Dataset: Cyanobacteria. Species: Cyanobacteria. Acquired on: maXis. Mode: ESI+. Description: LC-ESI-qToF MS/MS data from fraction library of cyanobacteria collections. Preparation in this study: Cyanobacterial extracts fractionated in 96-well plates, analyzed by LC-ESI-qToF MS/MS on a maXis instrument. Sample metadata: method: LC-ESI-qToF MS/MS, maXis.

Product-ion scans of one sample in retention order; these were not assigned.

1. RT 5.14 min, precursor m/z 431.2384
	115.0464=5
	121.8452=5
	147.0410=13
	232.1462=5
	233.1213=6
	238.1147=5
	243.1068=5
	245.1154=10
	247.1311=7
	249.1456=7
	251.1791=6
	271.1588=6
	286.1935=6
	287.1607=6
	299.9295=5
	305.1317=6
	311.1593=7
	327.1935=13
	328.1916=5
	329.1725=60
	330.1740=16
	345.1699=6
	355.1871=40
	356.1949=17
	357.1629=9
	358.1751=8
	358.8509=5
	369.2425=9
	371.2552=5
	373.1992=16
	385.1996=11
	386.2064=5
	387.2072=7
	416.2438=5
	429.2271=26
	431.2388=100

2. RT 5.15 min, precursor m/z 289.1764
	115.0464=7
	139.0086=8
	142.0831=11
	145.0665=8
	154.0816=6
	155.0863=7
	161.0642=9
	161.1021=6
	163.0760=7
	169.1021=7
	176.1111=7
	181.1572=6
	185.9027=8
	199.0387=7
	200.1128=11
	201.1756=7
	209.0828=9
	215.0300=6
	221.1464=6
	237.0502=6
	245.1219=13
	245.1562=7
	247.0921=6
	247.1325=6
	249.1435=6
	250.0889=7
	255.1757=8
	270.0790=7
	271.1398=10
	287.1193=6
	287.1615=27
	287.2462=6
	289.1768=100

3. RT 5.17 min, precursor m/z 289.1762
	111.0408=4
	111.9003=3
	119.0646=3
	119.0863=2
	134.9834=2
	135.0458=3
	141.0909=2
	145.1002=3
	153.0705=2
	157.1031=3
	175.1064=2
	177.1297=2
	187.0270=2
	187.9301=2
	188.8070=2
	199.0305=2
	204.0855=2
	205.1247=2
	209.1544=2
	209.9906=3
	211.0880=3
	217.1162=3
	231.1394=2
	231.9909=3
	241.9819=2
	247.1345=4
	247.1768=3
	249.1176=2
	253.9185=2
	261.1798=3
	271.1681=5
	271.2155=3
	282.0394=2
	287.0488=3
	287.1613=25
	289.1787=100

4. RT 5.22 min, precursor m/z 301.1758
	93.0839=7
	133.0979=4
	151.0818=4
	151.9245=5
	157.0990=6
	158.0194=5
	171.0576=4
	176.8933=4
	181.1567=4
	184.0317=6
	189.0196=4
	189.8880=4
	199.0775=4
	199.1505=5
	220.9357=5
	220.9978=5
	221.1121=8
	227.1110=6
	230.9302=4
	238.9379=4
	257.9773=5
	258.1947=5
	258.2812=5
	259.1287=8
	261.1776=5
	265.0516=4
	267.0612=5
	275.0498=5
	276.1493=6
	276.2658=5
	280.9600=6
	281.1001=4
	285.2241=5
	286.1548=6
	299.1688=10
	301.1759=100

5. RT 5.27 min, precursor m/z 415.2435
	133.0708=5
	162.9757=5
	166.0684=6
	179.0658=6
	185.1084=6
	192.1118=9
	193.0832=21
	194.0923=12
	202.0998=7
	205.1178=8
	209.1145=6
	217.1922=5
	221.1212=7
	227.1335=6
	229.1204=7
	233.1170=15
	234.1228=13
	245.1655=5
	273.1468=5
	284.1782=7
	291.1636=5
	301.1784=8
	302.2019=5
	313.2095=6
	327.1878=7
	328.1986=11
	329.2110=10
	331.1656=10
	345.2013=7
	360.2246=7
	369.2032=13
	372.3526=5
	375.9213=5
	397.2303=8
	413.2319=24
	415.2459=100

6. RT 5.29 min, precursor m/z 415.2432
	137.0609=7
	144.0878=6
	168.9847=6
	187.0798=7
	192.1128=6
	193.0835=24
	194.0941=9
	212.1158=6
	215.1470=6
	217.1162=8
	220.1149=6
	221.1181=12
	225.0828=6
	229.1205=22
	229.1982=7
	233.1151=27
	234.1165=10
	243.2902=6
	261.1452=8
	273.1431=8
	274.1627=7
	284.1785=7
	287.1604=10
	301.1750=10
	302.1782=8
	303.1605=10
	327.1947=12
	328.2011=35
	329.2050=21
	345.2018=22
	369.1978=23
	371.1940=6
	373.2054=6
	397.2320=12
	413.2294=41
	415.2453=100

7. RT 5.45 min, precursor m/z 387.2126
	106.0375=7
	116.9286=7
	121.0642=7
	125.0938=8
	133.0665=7
	143.1192=7
	147.1184=7
	149.0657=8
	151.1139=7
	174.0568=7
	177.0843=7
	203.0742=7
	219.1353=7
	235.1274=9
	238.0593=8
	241.1215=7
	242.0465=7
	248.1380=15
	277.1424=11
	287.1562=8
	289.1089=9
	292.9423=8
	294.1768=8
	301.1762=10
	302.1758=7
	313.1803=8
	315.1426=7
	329.1793=7
	368.1970=7
	371.2186=10
	372.2227=16
	384.2636=9
	384.9427=7
	385.1994=7
	385.2651=7
	387.2144=100

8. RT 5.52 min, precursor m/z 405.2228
	137.0584=11
	147.0400=13
	166.0940=22
	171.0688=14
	195.1037=35
	205.0845=28
	207.1000=13
	221.1155=16
	233.1119=15
	235.1288=21
	245.1145=17
	246.1633=12
	247.1310=22
	249.1453=100
	261.1388=22
	287.1625=24
	288.1627=13
	301.1696=21
	302.1503=14
	302.1807=14
	303.1540=36
	303.1931=29
	319.1529=41
	320.1639=17
	329.1723=18
	341.1694=25
	345.1980=14
	358.1761=12
	359.1825=14
	360.1905=12
	361.1987=15
	371.2199=51
	373.2372=26
	387.2108=15
	402.2652=16
	405.2249=39

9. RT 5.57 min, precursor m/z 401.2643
	92.9037=8
	119.0883=8
	135.1151=8
	143.0863=9
	157.0954=8
	161.0995=8
	166.0813=7
	171.1130=8
	177.0182=9
	177.1241=7
	186.1035=7
	187.0224=7
	190.1849=9
	191.1027=7
	199.1201=7
	205.0902=7
	207.1075=7
	214.0883=8
	219.1213=7
	251.1129=7
	257.1635=8
	265.1788=9
	284.0988=8
	287.0957=8
	303.1506=10
	315.2346=9
	321.1886=9
	328.8348=8
	332.9222=8
	357.2089=7
	367.8803=8
	369.9867=7
	379.1427=8
	379.3830=7
	399.2473=27
	401.2644=100

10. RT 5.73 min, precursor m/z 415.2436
	157.1006=5
	193.0849=16
	194.0843=6
	220.1055=7
	221.1184=6
	227.1022=31
	228.1083=9
	229.1185=5
	230.1197=5
	233.1142=24
	234.1240=16
	246.1219=5
	248.1391=11
	249.1402=16
	267.1314=8
	269.1530=5
	273.1454=10
	277.1375=6
	288.1646=10
	288.1905=5
	289.1426=7
	317.1701=7
	325.1833=5
	327.1971=7
	329.1710=27
	330.1838=6
	353.1765=5
	358.2083=5
	367.1857=7
	369.2040=14
	371.2040=5
	374.2017=5
	396.2202=5
	397.2363=19
	413.2294=63
	415.2442=100

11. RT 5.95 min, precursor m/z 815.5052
	88.0816=5
	193.0811=7
	207.0982=7
	208.1044=5
	231.0937=5
	233.1144=7
	235.0895=5
	245.1194=5
	247.1307=6
	273.1430=6
	294.2207=5
	327.1556=7
	333.1394=5
	345.1650=8
	385.1882=6
	389.1979=6
	389.2254=6
	395.0829=5
	405.2269=38
	406.2247=16
	407.2379=40
	408.2379=5
	411.2215=7
	412.2176=8
	413.2281=32
	414.2325=6
	429.2267=7
	431.2393=100
	432.2440=27
	433.2535=16
	434.2524=5
	478.1394=6
	644.0878=5
	812.4374=6
	813.4672=8
	815.5076=40

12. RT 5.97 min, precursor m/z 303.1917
	66.0207=9
	124.9827=7
	133.0685=7
	135.0851=6
	143.0909=8
	145.0977=7
	149.0659=9
	159.0850=9
	159.1164=7
	165.0243=7
	168.9226=6
	169.1089=9
	177.1428=8
	183.1101=7
	185.0842=7
	187.1069=7
	193.0835=7
	195.1262=8
	203.0830=8
	209.0916=7
	211.0185=6
	233.0500=7
	237.1147=6
	241.1929=8
	243.1411=8
	246.0640=7
	255.9331=8
	259.0951=7
	259.9704=6
	261.1486=14
	264.1331=6
	282.0897=7
	283.1169=6
	301.2249=11
	301.3308=7
	303.1932=100

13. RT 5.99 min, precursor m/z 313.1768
	103.0523=7
	129.0684=10
	131.0855=6
	144.0592=8
	145.1026=14
	149.0255=12
	149.0900=6
	151.0751=6
	161.0922=7
	170.9464=8
	171.0817=7
	175.0813=8
	181.1280=6
	187.0662=8
	195.1174=7
	196.1294=9
	209.1032=8
	217.1338=9
	219.1193=12
	227.1446=7
	229.1192=8
	231.1005=7
	236.1351=6
	237.1164=11
	239.0619=7
	241.0942=7
	255.1456=9
	255.1729=7
	268.9553=7
	273.1535=16
	273.2141=9
	275.1664=8
	285.1804=7
	287.2073=7
	298.1917=6
	313.1778=100

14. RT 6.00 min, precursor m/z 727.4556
	107.0896=11
	115.0423=9
	117.0642=9
	133.0709=9
	205.0876=13
	223.1015=10
	229.1440=9
	231.1429=9
	233.1170=10
	279.0827=10
	287.1196=8
	295.1305=11
	297.0381=8
	297.1032=9
	321.1569=10
	321.2211=9
	323.1431=11
	328.1931=8
	335.0322=9
	365.1867=8
	373.2369=9
	395.2029=8
	397.2392=11
	410.0869=8
	425.1928=8
	431.2499=19
	451.2680=10
	452.7871=8
	453.0964=8
	460.9637=11
	520.4476=9
	540.8168=10
	573.0490=9
	718.8057=8
	724.4785=8
	727.4637=100

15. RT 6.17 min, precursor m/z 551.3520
	118.0785=6
	139.0745=7
	171.0766=5
	192.1086=6
	203.0123=7
	217.1222=8
	220.9337=6
	232.0335=7
	235.1270=7
	243.1137=7
	255.0903=6
	257.1096=6
	258.0840=6
	283.0803=5
	287.1535=7
	288.1121=5
	307.1145=6
	324.0347=6
	327.1962=9
	328.1968=5
	345.0369=6
	353.1958=6
	398.2357=6
	407.0779=8
	415.1367=5
	426.2155=6
	432.3433=9
	444.2770=5
	461.2502=6
	468.4852=5
	469.9855=7
	472.3011=7
	480.1670=7
	507.2918=8
	549.7496=8
	551.3560=100

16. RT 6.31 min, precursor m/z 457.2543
	164.0815=11
	181.8356=8
	186.0900=8
	199.0749=19
	207.1028=7
	213.0442=7
	213.0922=10
	215.1014=11
	217.1203=9
	219.0980=51
	220.1023=10
	233.0772=9
	239.1040=21
	245.1154=26
	246.1220=9
	259.1300=39
	260.1333=15
	269.1607=7
	285.1441=47
	287.1574=13
	299.1611=64
	300.1602=11
	301.1579=8
	324.6686=8
	353.2036=13
	387.2229=9
	391.1612=7
	394.2016=9
	399.2525=10
	411.0987=8
	411.2151=100
	412.2172=42
	413.2646=7
	423.2531=17
	439.2404=7
	457.2589=26

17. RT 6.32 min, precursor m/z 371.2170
	48.9495=7
	115.0400=7
	119.0869=10
	141.0727=7
	143.0844=7
	146.1039=6
	159.0397=6
	159.0749=6
	163.1091=6
	171.0763=10
	180.0365=6
	183.1143=6
	187.1476=6
	191.0835=11
	203.1084=9
	204.9278=6
	211.0646=6
	227.1301=6
	241.1419=6
	251.1697=6
	253.0715=6
	277.1616=9
	285.1784=9
	292.2105=6
	295.0891=6
	314.1877=9
	315.1958=8
	321.1458=6
	323.0854=8
	325.1817=6
	329.1682=8
	331.1901=6
	341.0698=6
	357.2487=7
	369.2846=7
	371.2205=100

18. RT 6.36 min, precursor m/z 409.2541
	93.0689=9
	100.0479=13
	159.0802=8
	163.0051=9
	171.0662=9
	193.0960=10
	199.1514=9
	203.0463=9
	211.0707=11
	218.1234=9
	221.1155=10
	221.1497=8
	239.0312=9
	245.1516=11
	247.1659=10
	249.1090=16
	249.1460=51
	250.1495=13
	256.0512=10
	257.0554=9
	263.1259=16
	263.1566=32
	264.1398=10
	287.1265=27
	287.1636=9
	287.1973=9
	305.1157=9
	305.1957=9
	307.1501=23
	321.1678=13
	355.1920=10
	367.1899=20
	371.3054=9
	375.2493=31
	376.2596=16
	409.2574=100

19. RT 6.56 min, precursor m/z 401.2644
	108.9428=3
	112.0833=3
	127.0716=3
	141.0680=3
	173.0159=3
	186.1007=3
	195.0976=6
	195.8392=3
	203.0713=3
	205.1043=3
	222.1122=3
	229.1156=3
	235.1386=5
	236.8570=3
	237.0193=3
	241.0990=4
	244.1100=3
	247.1334=6
	250.0006=3
	261.1483=4
	263.1722=3
	268.9319=3
	278.9890=3
	295.9099=3
	297.9575=3
	301.1347=3
	321.1907=4
	323.2025=5
	325.2159=3
	339.1917=3
	343.2231=3
	381.2362=3
	397.2328=4
	399.2491=58
	399.3362=4
	401.2649=100

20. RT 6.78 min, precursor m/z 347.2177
	123.0722=4
	147.0784=18
	187.1099=5
	195.0961=4
	205.1236=4
	206.1281=63
	207.1300=12
	211.1496=6
	218.1290=4
	219.1372=9
	221.1158=9
	235.1308=16
	236.1373=4
	246.1232=4
	246.1582=20
	247.1313=94
	247.1682=14
	248.1353=15
	258.1576=4
	261.1467=8
	287.1625=21
	288.1656=5
	289.2129=4
	301.1826=5
	303.2289=5
	305.1697=10
	329.2098=13
	330.2083=4
	345.2011=10
	345.2813=5
	347.2187=100

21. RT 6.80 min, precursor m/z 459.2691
	119.0494=15
	178.0963=17
	185.0924=17
	199.0755=15
	217.1218=14
	219.0978=91
	220.1450=17
	221.1145=51
	222.1136=16
	233.1160=21
	245.1138=23
	247.1292=18
	258.1599=18
	259.1311=43
	261.1461=63
	275.1253=14
	275.1566=28
	277.1475=16
	285.1455=27
	286.1478=22
	287.1609=25
	291.1198=16
	301.1776=100
	302.1800=22
	313.1764=22
	325.1795=15
	355.1868=18
	371.1823=17
	372.1922=19
	373.1971=23
	387.2163=18
	413.2301=34
	423.2470=59
	425.2658=34
	457.2583=35
	459.2675=63

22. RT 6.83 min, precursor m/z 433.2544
	137.0573=19
	181.0840=18
	192.0725=13
	192.1116=22
	193.0830=24
	207.0990=42
	209.1158=15
	210.1473=18
	222.1140=14
	232.1364=23
	233.1161=93
	234.1183=20
	235.1302=21
	247.1310=52
	248.1282=25
	249.1072=16
	265.1072=36
	285.1518=17
	287.1247=17
	287.1608=39
	289.1371=30
	305.1362=94
	306.1383=27
	307.1403=17
	313.1781=100
	314.1816=36
	327.1925=86
	328.1953=28
	345.1653=35
	346.1761=19
	347.1793=14
	385.1973=32
	399.2499=97
	400.2536=49
	431.2357=64
	433.2532=60

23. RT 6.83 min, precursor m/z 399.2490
	129.0663=11
	157.0980=6
	173.1322=7
	179.0045=6
	197.0920=7
	199.1202=6
	199.1483=6
	205.1216=6
	221.1169=7
	223.1132=5
	229.1619=6
	237.2249=6
	244.1258=5
	252.1201=6
	261.1425=6
	263.1249=6
	267.1200=5
	272.9355=6
	276.0715=8
	278.1057=5
	284.1492=7
	305.2539=6
	309.1790=6
	311.1980=6
	323.1989=12
	346.2167=7
	358.2065=6
	360.2171=5
	363.8564=7
	367.1592=7
	371.1630=6
	372.8944=6
	384.4551=6
	396.2240=6
	397.2353=53
	399.2507=100

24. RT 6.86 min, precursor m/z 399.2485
	109.0717=10
	137.0607=8
	143.0836=10
	155.0714=8
	157.0979=9
	160.0629=10
	165.0926=9
	171.1153=8
	175.0772=10
	183.1234=10
	186.8645=8
	195.1075=10
	195.1381=9
	197.1310=11
	212.1097=7
	213.1313=8
	223.1376=10
	226.1802=9
	239.1077=10
	241.0722=14
	243.1378=8
	289.1328=10
	291.8193=11
	301.2200=8
	313.2142=14
	314.0342=11
	323.1912=8
	324.2093=8
	331.1378=9
	341.2149=16
	345.0436=9
	359.1223=8
	370.9022=10
	396.1960=8
	397.2343=19
	399.2501=100

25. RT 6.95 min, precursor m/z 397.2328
	109.0261=9
	121.0581=9
	131.0809=10
	134.0669=10
	149.1024=11
	151.1142=9
	155.0963=10
	163.0762=10
	166.0227=9
	170.0991=9
	173.1295=10
	176.1509=10
	178.2120=10
	191.0672=10
	202.9895=12
	205.1560=13
	208.1459=9
	218.1703=11
	226.0692=10
	235.1289=11
	236.0984=25
	253.1408=11
	269.9910=10
	272.9095=12
	277.1807=12
	317.2418=10
	327.1619=10
	335.2180=11
	336.8634=9
	358.2859=9
	378.2677=11
	394.2222=11
	394.3012=12
	395.1069=11
	395.2237=14
	397.2337=100

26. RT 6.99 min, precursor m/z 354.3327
	97.0997=17
	125.0562=22
	133.0939=20
	139.0604=19
	143.0814=22
	155.1831=24
	167.0010=15
	177.0846=16
	183.1102=19
	204.9309=20
	209.8721=20
	213.0270=20
	220.9366=16
	227.1389=14
	228.7465=14
	228.9031=20
	231.1368=16
	245.1502=15
	247.1738=14
	267.1729=16
	276.0983=15
	288.9065=16
	293.1779=17
	293.2081=16
	295.2057=14
	297.1650=17
	297.1890=20
	303.0540=21
	310.1845=19
	311.1071=14
	314.2181=25
	327.8867=18
	331.1781=18
	333.2205=14
	354.3338=100

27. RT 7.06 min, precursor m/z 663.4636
	156.1443=12
	185.0466=12
	212.1160=8
	215.1064=9
	226.9502=9
	229.0780=9
	233.1415=10
	234.1059=8
	237.1091=8
	239.0929=12
	247.0582=8
	276.0490=8
	287.1604=8
	325.1358=11
	328.2403=9
	329.1476=8
	329.2105=19
	330.2094=16
	331.1567=9
	334.2425=9
	342.9035=9
	357.2414=36
	357.2887=12
	358.2403=15
	360.2519=8
	373.1873=12
	373.2335=8
	385.2290=8
	387.2513=9
	393.1288=9
	461.1950=8
	486.2267=11
	531.8569=10
	547.2237=8
	661.4047=12
	663.4664=100

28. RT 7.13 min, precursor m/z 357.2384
	133.0966=4
	156.1040=4
	165.1657=3
	171.1204=4
	173.0158=4
	180.9829=3
	191.1410=3
	191.1768=4
	198.1465=4
	205.1270=4
	207.1387=4
	212.9539=4
	220.0731=4
	220.0938=3
	231.1393=3
	249.1484=3
	254.2035=3
	261.0268=3
	277.1701=4
	279.0987=4
	289.1697=3
	295.1255=4
	295.8517=3
	300.2015=3
	310.0260=3
	315.1819=4
	316.2266=7
	337.9339=5
	338.3767=4
	341.2164=5
	346.0311=5
	347.1753=3
	354.2055=3
	355.2233=37
	355.3342=3
	357.2375=100

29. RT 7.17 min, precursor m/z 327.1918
	81.9191=4
	97.9251=4
	100.9997=4
	156.0371=4
	158.0650=5
	161.0997=5
	165.1235=5
	165.1618=4
	167.8250=4
	175.1089=5
	180.1114=5
	181.1252=4
	182.8355=4
	189.1270=4
	198.1861=4
	221.0756=4
	235.1909=4
	256.1338=5
	257.1605=4
	270.1185=5
	270.2624=4
	281.0744=4
	282.7721=4
	283.8810=4
	285.1398=7
	286.3085=12
	286.9206=4
	289.1432=4
	291.2385=5
	292.1427=4
	294.1225=4
	297.1683=4
	299.1512=4
	310.1072=4
	325.1766=7
	327.1926=100

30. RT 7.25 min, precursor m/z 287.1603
	110.9234=7
	115.0743=7
	135.1105=8
	137.0842=7
	146.1040=7
	167.1578=8
	170.0264=7
	171.1311=6
	178.9993=6
	187.1069=6
	187.1423=8
	197.1033=7
	208.0999=7
	211.1486=12
	217.9586=8
	220.1385=6
	231.1367=6
	242.0654=8
	243.1163=8
	245.1875=8
	247.1611=6
	255.1219=7
	265.0785=7
	268.2990=6
	269.3046=8
	272.6990=8
	273.1067=10
	284.3238=8
	284.7435=6
	285.1432=8
	287.1612=100

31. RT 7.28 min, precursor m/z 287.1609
	105.0685=3
	116.1058=6
	121.0623=3
	133.0618=4
	133.0962=3
	137.1262=3
	138.0437=3
	145.1027=4
	149.0005=3
	151.0751=3
	155.1733=3
	164.1659=3
	166.9970=3
	169.1013=4
	171.1156=4
	174.1412=4
	175.1157=5
	181.1361=4
	189.0341=3
	201.1647=3
	211.1443=4
	213.1694=4
	219.0975=4
	220.9337=3
	231.0703=3
	244.0857=4
	244.1261=4
	244.2319=3
	245.1136=3
	247.0518=4
	257.1532=7
	257.2533=4
	285.0964=3
	285.1397=3
	285.2905=4
	287.1624=100

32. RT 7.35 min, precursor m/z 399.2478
	99.0392=6
	108.0889=5
	131.0833=5
	147.0488=6
	156.1094=5
	157.1032=6
	179.0874=6
	181.1013=5
	191.0893=6
	209.0084=6
	225.0441=8
	230.1606=7
	231.1309=5
	233.1462=5
	236.0160=6
	239.1020=5
	243.1476=5
	245.0943=6
	287.0760=5
	301.1826=5
	305.1436=6
	305.1853=10
	309.1759=5
	324.2068=7
	337.1962=5
	341.2081=7
	345.1626=5
	355.2299=10
	365.1870=6
	372.3340=5
	379.2480=5
	383.2585=6
	396.2127=7
	396.7556=7
	397.2382=13
	399.2507=100

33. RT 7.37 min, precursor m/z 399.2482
	99.0844=2
	111.0783=2
	131.0806=2
	151.1187=2
	159.0829=2
	166.0990=2
	167.0705=2
	176.9041=2
	184.1346=2
	193.0831=2
	215.1377=2
	217.0951=2
	219.1014=2
	225.1658=2
	233.1167=3
	270.0623=2
	274.1530=2
	281.2039=2
	286.1181=2
	286.1450=2
	299.1575=2
	307.1798=2
	309.1769=2
	310.1381=2
	310.2011=2
	330.2542=2
	333.2426=2
	342.1802=2
	357.1968=2
	363.7153=2
	369.2209=2
	369.2782=2
	379.2204=2
	397.2322=9
	397.2930=2
	399.2492=100

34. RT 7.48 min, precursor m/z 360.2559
	128.0724=22
	134.0947=15
	135.1246=15
	141.0461=20
	146.9860=19
	147.0440=14
	151.0043=20
	161.1220=17
	179.0368=17
	186.1582=16
	191.0398=15
	201.1704=15
	203.0946=17
	206.1266=16
	209.1120=14
	221.1291=17
	238.1183=19
	246.1580=17
	248.1919=18
	262.1463=17
	267.1568=15
	269.1286=18
	287.1637=16
	299.1998=16
	301.2103=14
	303.1811=15
	311.0582=15
	314.9314=17
	326.8534=16
	345.1775=21
	352.9267=15
	354.3152=14
	358.2192=15
	358.2652=15
	358.3571=17
	360.2588=100

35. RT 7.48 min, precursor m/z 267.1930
	86.9963=8
	99.0511=6
	103.0888=7
	107.0877=9
	112.8900=8
	117.9208=7
	121.1061=8
	125.0941=7
	131.1015=8
	135.0506=7
	137.1589=7
	141.0863=7
	143.1030=6
	144.1118=10
	147.0826=9
	149.1293=7
	153.1248=7
	159.1329=7
	167.0037=9
	167.1452=7
	176.1563=9
	184.0758=9
	205.0849=11
	211.2043=39
	225.1039=8
	227.9106=9
	228.1571=8
	228.7648=7
	229.0749=9
	229.2162=100
	230.2180=7
	239.0867=7
	239.8505=7
	247.2250=25
	253.0695=8
	265.1728=7

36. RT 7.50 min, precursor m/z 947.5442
	122.9793=7
	229.1262=9
	242.1305=7
	245.1152=7
	259.1730=8
	261.1086=10
	267.1634=48
	285.1733=39
	286.1774=9
	295.1294=32
	296.1334=11
	301.1801=9
	303.1843=18
	329.1637=9
	330.2152=9
	345.2009=9
	346.2058=10
	373.2390=8
	379.1767=9
	380.1914=8
	385.2336=9
	395.1807=8
	395.2167=9
	413.2292=8
	423.2350=9
	453.2530=10
	463.2379=7
	479.2333=8
	481.2889=9
	495.3714=29
	513.3889=11
	513.7356=7
	531.3160=7
	723.5756=11
	945.5321=8
	947.5500=100

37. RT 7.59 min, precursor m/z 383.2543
	97.0112=1
	118.0717=1
	123.0850=1
	131.0861=1
	137.0560=1
	147.1135=1
	151.0429=1
	155.0861=1
	167.1061=1
	181.7844=1
	191.0998=1
	197.1365=1
	198.1074=1
	203.2075=1
	211.1570=1
	241.0658=1
	243.1655=1
	248.9820=1
	251.1001=1
	255.1469=1
	267.1723=1
	271.1665=2
	273.1720=1
	273.2477=1
	285.8658=1
	289.0479=1
	295.0956=1
	313.9176=1
	336.1289=1
	341.2051=1
	342.2447=2
	343.8576=1
	355.1518=1
	381.2381=13
	381.3593=1
	383.2560=100

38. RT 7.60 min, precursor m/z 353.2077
	64.0003=8
	110.9840=6
	112.9679=6
	151.0112=6
	155.0960=5
	165.0899=8
	171.1048=6
	177.0895=6
	178.0815=5
	181.0312=6
	187.0903=6
	196.0370=7
	205.0815=5
	210.1142=7
	221.0338=8
	227.1414=6
	231.0637=6
	231.1030=7
	238.0224=5
	250.2052=6
	267.1573=11
	275.1031=6
	277.2116=6
	285.1743=11
	286.1764=8
	287.9932=6
	292.6867=6
	293.2099=11
	294.7026=7
	300.8917=6
	303.1142=6
	305.2297=6
	311.6784=6
	337.1405=5
	351.2624=6
	353.2087=100

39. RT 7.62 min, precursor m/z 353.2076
	107.0790=12
	109.0986=8
	121.1013=7
	124.0496=8
	149.0996=7
	161.1296=7
	173.1021=8
	178.0808=9
	187.0847=7
	188.0933=12
	193.1189=9
	199.1086=7
	205.1953=7
	207.1071=7
	209.1285=10
	210.0130=7
	226.0955=8
	242.1856=7
	243.1374=7
	251.1377=7
	257.0800=7
	263.1577=7
	267.1662=11
	268.2239=8
	273.1849=10
	275.1788=9
	286.1685=7
	289.2000=7
	303.1050=7
	303.1848=20
	304.1351=9
	321.1523=8
	332.2211=15
	338.3509=7
	351.2560=22
	353.2055=100

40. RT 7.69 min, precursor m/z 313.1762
	92.0578=5
	111.0848=5
	147.1174=10
	152.0821=6
	160.0958=4
	161.1375=5
	169.1037=4
	180.9802=4
	191.0836=4
	198.0993=5
	205.0533=5
	211.1081=4
	222.0650=6
	223.0776=5
	227.1447=4
	229.0505=5
	237.1699=4
	243.1163=4
	252.1423=6
	253.2307=4
	256.1792=4
	259.0919=5
	259.1784=6
	267.1564=5
	271.1367=5
	271.1695=5
	273.1842=8
	283.1638=4
	303.0954=5
	311.1982=5
	313.1761=100
